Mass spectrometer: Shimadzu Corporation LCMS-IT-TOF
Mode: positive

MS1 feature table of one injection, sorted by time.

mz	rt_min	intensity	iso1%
97.984	10.25	3.6e4	-
172.094	10.25	3.5e4	-
118.520	10.27	5.6e4	-
118.077	10.29	1.3e5	-
83.391	10.29	1.0e5	-
100.072	10.29	3.3e4	-
121.458	10.29	3.0e4	-
104.546	10.29	2.6e4	-
163.129	10.30	7.9e4	-
121.535	10.30	6.8e4	-
109.520	10.30	5.4e4	-
82.837	10.30	3.3e4	-
192.064	10.30	2.7e4	-
83.428	10.30	2.7e4	-
154.051	10.32	6.6e4	-
171.147	10.32	2.4e4	-
64.016	10.34	3.5e4	-
61.231	10.34	2.7e4	-
145.043	10.35	1.6e5	-
90.005	10.35	4.3e4	-
76.038	10.35	2.3e4	-
82.974	10.38	1.6e5	-
139.016	10.38	9.7e4	-
92.533	10.40	1.5e5	-
113.532	10.42	1.2e5	-
155.107	10.42	6.6e4	-
102.218	10.42	2.3e4	-
61.186	10.42	2.0e4	-
102.487	10.42	2.0e4	-
149.024	10.44	1.1e5	-
186.016	10.44	6.4e4	-
127.039	10.44	5.6e4	-
73.532	10.44	5.2e4	-
118.070	10.45	1.8e5	-
146.078	10.45	9.9e4	-
110.249	10.45	2.3e4	-
154.991	10.47	1.4e5	-
109.019	10.47	1.2e5	-
141.551	10.47	6.9e4	-
70.506	10.47	6.4e4	-
124.052	10.47	3.6e4	-
169.970	10.49	4.0e4	-
121.318	10.50	4.6e4	-
128.068	10.52	1.1e5	-
157.078	10.52	1.0e5	-
114.556	10.52	6.3e4	-
83.512	10.52	2.9e4	-
151.109	10.54	3.3e4	-
160.095	10.55	1.4e5	-
149.020	10.55	5.4e4	-
127.038	10.55	4.0e4	-
82.019	10.55	3.6e4	-
172.095	10.55	3.5e4	-
182.985	10.57	1.9e5	-
94.542	10.57	1.3e5	-
129.054	10.57	1.3e5	-
139.019	10.59	1.6e5	-
121.458	10.59	2.0e4	-
139.014	10.60	1.8e5	-
181.572	10.60	1.8e5	-
120.023	10.62	1.1e5	-
141.552	10.62	5.1e4	-
102.435	10.63	1.2e5	-
171.057	10.63	6.6e4	-
92.534	10.63	4.6e4	-
116.066	10.63	3.6e4	-
181.059	10.65	1.6e5	-
104.540	10.65	3.0e4	-
73.527	10.69	1.1e5	-
121.535	10.69	7.6e4	-
130.081	10.70	1.2e5	-
111.729	10.70	2.8e4	-
102.177	10.72	9.2e4	-
120.018	10.72	4.1e4	-
80.010	10.72	3.3e4	-
144.072	10.72	3.3e4	-
70.507	10.74	4.1e4	-
61.186	10.74	2.3e4	-
113.049	10.75	2.2e5	-
104.546	10.75	7.3e4	-
121.458	10.75	3.0e4	-
74.054	10.77	6.3e4	-
118.520	10.77	3.6e4	-
110.249	10.77	2.3e4	-
122.749	10.77	2.3e4	-
119.087	10.79	3.3e4	-
130.085	10.80	1.4e5	-
172.095	10.80	1.0e5	-
92.534	10.80	5.3e4	-
188.071	10.80	3.7e4	-
171.147	10.80	2.7e4	-
110.407	10.80	1.7e4	-
130.531	10.82	1.8e5	-
146.080	10.84	1.6e5	-
81.043	10.84	3.0e4	-
141.557	10.85	4.0e4	-
114.556	10.87	8.1e4	-
95.047	10.88	1.2e5	-
61.231	10.88	2.0e4	-
154.989	10.90	1.5e5	-
122.069	10.92	2.1e5	-
128.070	10.92	5.5e4	-
130.081	10.94	1.6e5	-
139.046	10.94	4.5e4	-
61.186	10.94	3.3e4	-
129.057	10.95	9.2e4	-
116.103	10.95	3.0e4	-
133.036	10.97	6.8e4	-
183.101	11.00	1.3e5	-
190.052	11.00	7.6e4	-
170.045	11.00	4.7e4	-
165.086	11.02	1.6e5	-
130.086	11.02	5.8e4	-
182.071	11.02	5.2e4	-
70.506	11.04	5.3e4	-
169.976	11.04	3.6e4	-
109.518	11.05	1.6e5	-
145.043	11.05	1.5e5	-
158.023	11.05	6.5e4	-
186.015	11.05	5.0e4	-
90.005	11.05	4.6e4	-
111.729	11.05	2.3e4	-
160.095	11.07	1.2e5	-
121.535	11.07	8.1e4	-
173.028	11.07	3.3e4	-
132.541	11.09	2.1e5	-
115.042	11.09	1.7e5	-
95.043	11.10	1.8e5	-
120.023	11.10	9.6e4	-
194.079	11.10	8.9e4	-
171.102	11.10	2.7e4	-
196.021	11.12	1.7e5	-
102.218	11.12	2.3e4	-
102.294	11.15	1.6e5	-
83.392	11.15	9.7e4	-
102.178	11.15	5.3e4	-
189.046	11.17	9.6e4	-
121.535	11.17	6.3e4	-
132.099	11.17	5.1e4	-
119.024	11.17	5.0e4	-
109.518	11.19	2.0e5	-
143.040	11.19	1.8e5	-
120.073	11.19	4.3e4	-
146.079	11.20	1.8e5	-
164.043	11.20	1.7e5	-
73.529	11.20	1.3e5	-
141.062	11.20	5.6e4	-
113.532	11.22	6.8e4	-
147.064	11.24	3.4e4	-
102.218	11.24	2.9e4	-
144.983	11.24	2.8e4	-
121.458	11.24	2.0e4	-
94.542	11.25	1.7e5	-
64.013	11.25	5.6e4	-
111.771	11.25	3.7e4	-
174.110	11.27	1.6e5	-
141.551	11.27	6.8e4	-
118.520	11.27	4.6e4	-
127.038	11.27	4.0e4	-
116.066	11.29	4.3e4	-
61.186	11.29	2.0e4	-
122.065	11.30	2.1e5	-
160.098	11.30	1.3e5	-
136.041	11.30	6.4e4	-
70.506	11.30	5.6e4	-
95.047	11.32	1.8e5	-
102.487	11.32	3.0e4	-
110.254	11.32	2.3e4	-
104.039	11.34	2.2e5	-
82.932	11.34	2.2e5	-
151.038	11.34	4.9e4	-
83.512	11.34	3.6e4	-
60.043	11.34	1.7e4	-
129.053	11.35	1.2e5	-
120.023	11.35	1.2e5	-
163.130	11.35	9.3e4	-
140.066	11.35	7.5e4	-
121.274	11.35	2.3e4	-
167.019	11.37	4.6e4	-
81.043	11.37	4.0e4	-
122.069	11.38	1.4e5	-
132.099	11.38	6.6e4	-
112.530	11.40	5.1e4	-
121.280	11.40	3.0e4	-
118.066	11.42	1.7e5	-
104.048	11.45	1.7e5	-
197.567	11.45	7.3e4	-
61.186	11.45	2.3e4	-
74.055	11.47	6.9e4	-
64.017	11.47	4.7e4	-
146.082	11.49	1.1e5	-
102.177	11.49	9.2e4	-
119.024	11.49	5.9e4	-
95.038	11.50	8.1e4	-
83.428	11.50	2.3e4	-
121.535	11.52	1.1e5	-
82.019	11.52	7.0e4	-
115.043	11.54	1.8e5	-
171.147	11.54	3.0e4	-
104.037	11.55	2.2e5	-
